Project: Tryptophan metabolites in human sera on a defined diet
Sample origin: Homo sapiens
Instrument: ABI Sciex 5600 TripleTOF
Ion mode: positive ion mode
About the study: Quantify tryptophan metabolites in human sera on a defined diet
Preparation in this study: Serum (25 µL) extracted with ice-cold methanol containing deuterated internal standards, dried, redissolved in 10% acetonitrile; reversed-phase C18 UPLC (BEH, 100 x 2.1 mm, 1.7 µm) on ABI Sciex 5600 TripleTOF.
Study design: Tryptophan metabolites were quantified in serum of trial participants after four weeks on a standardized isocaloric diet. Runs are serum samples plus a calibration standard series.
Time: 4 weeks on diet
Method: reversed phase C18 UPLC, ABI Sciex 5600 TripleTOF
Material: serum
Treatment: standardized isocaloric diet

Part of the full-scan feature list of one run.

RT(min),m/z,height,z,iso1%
15.76,387.338,1.2e2,-,-
15.76,431.398,9.7e1,-,-
15.76,313.308,9.4e1,-,-
15.76,375.333,8.2e1,-,-
15.79,336.364,4.4e2,-,-
15.79,393.129,3.8e2,-,-
15.79,376.361,3.0e2,-,-
15.79,377.362,1.6e2,-,-
15.79,193.141,5.6e1,-,-
15.79,83.092,5.3e1,-,-
15.83,433.417,5.4e2,1,21
15.83,451.425,3.7e2,-,-
15.83,196.189,3.7e2,-,-
15.83,279.262,3.4e2,-,-
15.83,392.885,3.4e2,-,-
15.83,151.162,3.1e2,-,-
15.83,327.344,2.9e2,-,-
15.83,309.328,2.6e2,-,-
15.83,137.144,2.3e2,-,-
15.83,447.436,2.0e2,-,-
15.83,425.356,2.0e2,-,-
15.83,286.312,1.8e2,-,-
15.83,255.260,1.7e2,-,-
15.83,168.155,1.7e2,-,-
15.83,295.261,1.6e2,-,-
15.83,311.291,1.6e2,-,-
15.83,399.389,1.1e2,-,-
15.83,295.184,1.1e2,-,-
15.83,336.166,8.7e1,-,-
15.87,297.272,4.0e2,-,-
15.87,341.304,3.7e2,-,-
15.87,337.272,1.6e2,-,-
15.87,239.114,1.0e2,-,-
15.87,251.151,8.0e1,-,-
15.91,467.357,5.3e2,-,-
15.91,465.409,2.7e2,-,-
15.91,477.370,1.1e2,-,-
15.91,479.391,1.0e2,-,-
15.91,445.421,9.1e1,-,-
15.91,407.892,7.8e1,-,-
15.91,358.346,6.5e1,-,-
15.95,425.327,1.2e2,-,-
15.95,185.191,7.6e1,-,-
15.95,213.131,7.4e1,-,-
15.95,326.415,6.2e1,-,-
15.99,285.309,3.9e2,-,-
15.99,212.222,1.5e2,-,-
15.99,364.256,1.3e2,-,-
15.99,271.144,8.0e1,-,-
16.02,393.254,1.4e2,-,-
16.02,280.191,1.3e2,-,-
16.02,207.196,9.3e1,-,-
16.02,203.199,8.9e1,-,-
16.02,279.122,8.2e1,-,-
16.02,127.123,8.0e1,-,-
16.06,156.153,5.6e2,-,-
16.06,165.179,5.3e2,-,-
16.06,210.206,5.0e2,1,19
16.06,399.267,4.7e2,-,-
16.06,179.196,4.4e2,-,-
16.06,224.224,4.1e2,-,-
16.06,159.624,3.9e2,2,22
16.06,182.171,3.5e2,-,-
16.06,142.135,3.2e2,-,-
16.06,299.291,3.0e2,-,-
16.06,149.146,2.8e2,-,-
16.06,284.324,2.7e2,-,-
16.06,128.118,2.6e2,-,-
16.06,383.358,2.6e2,-,-
16.06,109.110,2.5e2,-,-
16.06,193.177,2.4e2,-,-
16.06,161.147,2.4e2,-,-
16.06,189.182,2.2e2,-,-
16.06,342.347,2.1e2,-,-
16.06,225.227,2.0e2,-,-
16.06,262.435,1.9e2,-,-
16.06,175.165,1.9e2,-,-
16.06,238.241,1.9e2,-,-
16.06,121.111,1.6e2,-,-
16.06,262.280,1.6e2,-,-
16.06,205.217,1.6e2,-,-
16.06,97.109,1.3e2,-,-
16.06,217.216,1.3e2,-,-
16.06,273.196,1.3e2,-,-
16.06,337.200,1.3e2,-,-
16.06,355.148,1.2e2,-,-
16.06,371.202,1.2e2,-,-
16.06,180.201,1.1e2,-,-
16.06,115.973,9.7e1,-,-
16.10,341.343,4.3e2,-,-
16.10,359.355,4.2e2,-,-
16.10,267.296,1.3e2,-,-
16.10,179.160,9.8e1,-,-
16.10,220.203,9.4e1,-,-
16.10,100.083,6.9e1,-,-
16.14,463.427,2.1e2,-,-
16.14,332.329,1.7e2,-,-
16.14,405.416,1.5e2,-,-
16.14,445.417,1.3e2,-,-
16.14,442.351,1.2e2,-,-
16.14,475.429,6.6e1,-,-
16.18,293.316,2.7e2,-,-
16.18,363.329,1.4e2,-,-
16.18,315.209,1.2e2,-,-
16.18,372.144,8.9e1,-,-
16.18,143.971,8.8e1,-,-
16.18,370.354,7.0e1,-,-
16.18,84.003,6.9e1,-,-
16.25,343.325,5.3e2,-,-
16.25,228.218,4.9e2,-,-
16.25,226.204,3.7e2,-,-
16.25,250.203,2.4e2,-,-
16.25,379.325,2.3e2,-,-
16.25,407.392,1.9e2,-,-
16.25,341.301,6.1e1,-,-
16.29,352.359,5.5e2,-,-
16.29,374.345,3.6e2,-,-
16.29,403.402,2.3e2,-,-
16.29,424.317,1.6e2,-,-
16.29,436.828,5.8e1,-,-
16.33,436.391,1.7e2,-,-
16.33,479.391,1.6e2,-,-
16.33,471.398,1.1e2,-,-
16.33,214.203,5.6e1,-,-
16.37,487.395,1.8e2,-,-
16.37,420.366,9.6e1,-,-
16.37,143.119,7.5e1,-,-
16.41,313.271,1.7e2,-,-
16.41,239.261,1.6e2,-,-
16.41,437.328,9.2e1,-,-
16.41,380.251,8.8e1,-,-
16.41,393.378,8.7e1,-,-
16.41,185.133,8.4e1,-,-
16.41,181.102,7.3e1,-,-
16.41,179.125,6.3e1,-,-
16.41,348.324,6.0e1,-,-
16.45,415.329,1.6e2,-,-
16.48,337.313,4.7e2,1,27
16.48,135.129,3.8e2,-,-
16.48,247.268,2.7e2,-,-
16.48,114.100,2.6e2,-,-
16.48,387.298,2.0e2,-,-
16.48,367.378,1.3e2,-,-
16.48,424.323,1.2e2,-,-
16.48,185.172,1.1e2,-,-
16.48,341.131,1.0e2,-,-
16.48,496.392,9.7e1,-,-
16.48,164.159,8.7e1,-,-
16.48,321.243,8.3e1,-,-
16.48,213.207,8.3e1,-,-
16.48,171.156,8.2e1,-,-
16.48,84.966,8.1e1,-,-
16.48,398.301,8.1e1,-,-
16.48,92.043,7.5e1,-,-
16.48,94.072,7.1e1,-,-
16.48,99.976,6.9e1,-,-
16.48,270.306,6.7e1,-,-
16.48,229.165,5.4e1,-,-
16.48,109.092,4.2e1,-,-
16.56,352.396,1.9e2,-,-
16.56,98.968,1.7e2,-,-
16.56,395.411,1.4e2,-,-
16.56,326.342,1.3e2,-,-
16.56,411.312,1.3e2,-,-
16.56,339.219,1.2e2,-,-
16.56,249.209,1.0e2,-,-
16.56,257.276,9.8e1,-,-
16.56,364.299,8.9e1,-,-
16.56,339.331,8.4e1,-,-
16.56,90.513,6.5e1,-,-
16.60,435.320,4.3e2,-,-
16.60,451.428,1.5e2,-,-
16.60,417.421,1.5e2,-,-
16.60,430.366,1.0e2,-,-
16.60,353.397,1.0e2,-,-
16.64,482.460,3.6e2,-,-
16.64,323.231,3.3e2,-,-
16.64,226.203,3.0e2,-,-
16.64,250.204,2.7e2,-,-
16.64,311.289,2.0e2,-,-
16.64,211.190,1.4e2,-,-
16.64,438.429,1.4e2,-,-
16.64,389.307,1.0e2,-,-
16.64,275.194,8.0e1,-,-
16.64,197.173,7.8e1,-,-
16.64,209.099,5.4e1,-,-
16.68,427.296,3.4e2,-,-
16.68,421.408,3.3e2,-,-
16.68,465.434,2.6e2,-,-
16.68,467.427,2.3e2,-,-
16.68,473.399,1.6e2,-,-
16.68,371.271,1.6e2,-,-
16.68,481.367,1.5e2,-,-
16.68,360.362,1.2e2,-,-
16.68,433.415,1.2e2,-,-
16.68,312.293,9.7e1,-,-
16.68,251.152,8.9e1,-,-
16.68,370.351,7.5e1,-,-
16.68,297.199,5.4e1,-,-
16.71,474.522,3.5e2,-,-
16.71,321.350,1.8e2,-,-
16.71,236.262,1.7e2,-,-
16.71,398.808,1.4e2,-,-
16.71,171.115,1.0e2,-,-
16.71,475.430,9.5e1,-,-
16.71,185.095,8.8e1,-,-
16.71,179.159,7.4e1,-,-
16.79,357.291,3.8e2,2,36
16.83,69.998,9.6e1,-,-
16.91,334.308,5.3e2,-,-
16.91,165.143,3.2e2,-,-
16.91,195.122,3.0e2,-,-
16.91,391.881,2.9e2,-,-
16.91,147.621,2.5e2,-,-
16.91,365.178,1.7e2,-,-
16.91,163.126,1.6e2,-,-
16.91,181.140,1.6e2,-,-
16.91,121.111,9.0e1,-,-
16.91,305.282,8.2e1,-,-
16.94,236.192,1.4e2,-,-
16.94,135.129,1.4e2,-,-
16.94,299.291,1.4e2,-,-
16.94,445.368,6.9e1,-,-
16.98,280.192,5.7e2,1,27
16.98,399.816,5.4e2,-,-
16.98,124.097,5.3e2,-,-
16.98,186.077,5.2e2,1,16
16.98,400.317,4.8e2,-,-
16.98,410.808,4.7e2,-,-
16.98,355.108,4.5e2,-,-
16.98,305.190,4.3e2,-,-
16.98,419.362,4.3e2,-,-
16.98,365.341,4.1e2,2,50
16.98,317.142,4.1e2,-,-
16.98,336.316,4.1e2,-,-
16.98,217.127,3.9e2,-,-
16.98,114.101,3.8e2,-,-
16.98,301.177,3.6e2,-,-
16.98,406.385,3.4e2,-,-
16.98,392.384,3.4e2,-,-
16.98,343.826,3.3e2,-,-
16.98,411.816,3.1e2,2,30
16.98,207.195,3.1e2,-,-
16.98,279.126,3.1e2,-,-
16.98,467.424,3.0e2,-,-
16.98,341.398,3.0e2,-,-
16.98,447.435,2.9e2,-,-
16.98,424.825,2.7e2,2,45
16.98,372.144,2.7e2,-,-
16.98,223.192,2.6e2,-,-
16.98,425.837,2.5e2,-,-
16.98,262.280,2.5e2,-,-
16.98,98.969,2.4e2,-,-
16.98,173.095,2.3e2,-,-
16.98,277.244,2.3e2,-,-
16.98,275.194,2.3e2,-,-
16.98,377.360,2.2e2,-,-
16.98,178.177,2.2e2,-,-
16.98,255.257,2.1e2,-,-
16.98,211.191,2.0e2,-,-
16.98,393.806,2.0e2,-,-
16.98,157.098,1.9e2,-,-
16.98,431.401,1.9e2,-,-
16.98,367.236,1.9e2,-,-
16.98,386.382,1.8e2,-,-
16.98,111.125,1.8e2,-,-
16.98,355.259,1.7e2,-,-
16.98,396.371,1.7e2,-,-
16.98,327.291,1.7e2,-,-
16.98,126.971,1.6e2,-,-
16.98,235.229,1.5e2,-,-
16.98,367.342,1.5e2,-,-
16.98,241.279,1.4e2,-,-
16.98,442.355,1.3e2,-,-
16.98,437.837,1.3e2,-,-
16.98,253.205,1.2e2,-,-
16.98,118.096,1.0e2,-,-
16.98,115.973,5.2e1,-,-
17.02,358.174,1.8e2,-,-
17.02,424.321,1.3e2,-,-
17.02,337.202,1.1e2,-,-
17.02,273.197,7.8e1,-,-
17.02,53.847,6.3e1,-,-
17.06,108.089,4.9e2,-,-
17.06,339.219,4.7e2,-,-
17.06,384.318,4.3e2,2,32
17.06,150.141,3.4e2,-,-
17.06,171.116,3.2e2,-,-
17.06,443.386,2.9e2,-,-
17.06,165.106,2.1e2,-,-
17.06,103.964,1.8e2,-,-
17.06,220.202,1.7e2,-,-
17.06,213.130,1.7e2,-,-
17.06,229.165,1.1e2,-,-
17.06,158.977,8.8e1,-,-
17.06,84.050,6.4e1,-,-
17.10,411.312,1.7e2,-,-
17.10,405.378,1.6e2,-,-
17.10,332.152,1.3e2,-,-
17.10,130.061,1.1e2,-,-
17.10,235.193,7.7e1,-,-
17.10,234.116,7.5e1,-,-
17.10,143.972,6.6e1,-,-
17.10,185.134,5.8e1,-,-
17.10,213.168,5.8e1,-,-
17.10,221.135,5.8e1,-,-
17.10,311.181,5.6e1,-,-
17.10,84.003,5.4e1,-,-
17.14,478.387,5.4e2,-,-
17.14,309.313,4.0e2,-,-
17.14,351.290,4.0e2,1,25
17.14,392.887,2.6e2,-,-
17.14,351.336,2.0e2,-,-
17.14,473.409,1.6e2,-,-
17.14,364.347,1.4e2,2,61
17.14,363.341,1.4e2,2,43
17.14,284.324,1.3e2,-,-
17.14,405.822,1.2e2,-,-
17.14,355.209,1.2e2,-,-
17.14,378.316,1.2e2,-,-
17.14,283.206,1.1e2,-,-
17.14,367.377,1.1e2,-,-
17.14,313.179,1.1e2,-,-
17.14,378.869,9.8e1,-,-
17.14,357.188,9.5e1,-,-
17.14,402.819,8.0e1,-,-
17.14,496.398,7.9e1,-,-
17.14,242.309,7.8e1,-,-
17.14,451.438,7.2e1,-,-
17.17,291.300,4.7e2,-,-
17.17,371.860,2.9e2,-,-
17.17,55.011,1.8e2,-,-
17.17,391.824,1.2e2,-,-
17.17,199.112,1.0e2,-,-
17.17,226.204,9.8e1,-,-
17.17,100.964,9.1e1,-,-
17.17,370.356,8.5e1,-,-
17.17,337.206,8.4e1,-,-
17.17,366.344,8.0e1,-,-
17.17,215.147,7.8e1,-,-
17.17,94.072,7.5e1,-,-
17.17,336.165,6.0e1,-,-
17.17,253.244,5.9e1,-,-
17.21,257.202,1.3e2,-,-
17.21,385.349,9.9e1,-,-
17.21,355.149,6.8e1,-,-
17.25,313.309,1.7e2,-,-
17.25,375.330,1.3e2,-,-
17.25,109.092,5.8e1,-,-
17.29,420.368,1.0e2,-,-
17.29,445.417,1.0e2,-,-
17.29,463.433,7.3e1,-,-
17.33,299.171,4.0e2,-,-
17.33,285.156,1.9e2,-,-
17.37,430.428,3.3e2,-,-
17.40,226.239,4.3e2,-,-
17.40,427.295,2.4e2,-,-
17.40,165.179,1.8e2,-,-
17.40,191.198,1.6e2,-,-
17.44,198.205,4.0e2,-,-
17.44,212.222,3.4e2,-,-
17.44,366.274,2.5e2,-,-
17.44,128.117,2.5e2,-,-
17.44,137.144,1.1e2,-,-
17.44,384.247,7.0e1,-,-
17.44,100.084,6.4e1,-,-
17.48,177.180,2.0e2,-,-
17.48,284.800,1.3e2,-,-
17.52,240.257,3.7e2,-,-
17.52,142.135,2.7e2,-,-
17.52,156.152,2.4e2,-,-
17.52,149.146,2.3e2,-,-
17.52,135.129,1.9e2,-,-
17.52,455.386,1.7e2,-,-
17.52,163.163,1.5e2,-,-
17.52,123.128,1.5e2,-,-
17.52,121.111,1.4e2,-,-
17.56,286.362,2.5e2,-,-
17.56,398.885,2.4e2,-,-
17.56,151.163,2.4e2,-,-
17.56,95.093,2.3e2,-,-
17.56,219.232,2.2e2,-,-
17.56,139.124,2.1e2,-,-
17.56,153.142,1.9e2,-,-
17.60,401.386,2.3e2,-,-
17.60,467.426,2.0e2,-,-
17.67,350.334,2.0e2,2,38
17.67,356.833,1.8e2,-,-
17.67,410.810,1.7e2,-,-
17.67,391.377,1.7e2,-,-
17.67,136.124,1.6e2,-,-
17.67,392.385,1.6e2,2,76
17.67,98.969,1.5e2,-,-
17.67,407.395,1.2e2,-,-
17.67,256.290,9.8e1,-,-
17.67,433.380,8.3e1,-,-
17.67,442.353,8.1e1,-,-
17.75,399.816,4.8e2,-,-
17.75,314.310,1.5e2,-,-
17.75,195.121,1.5e2,-,-
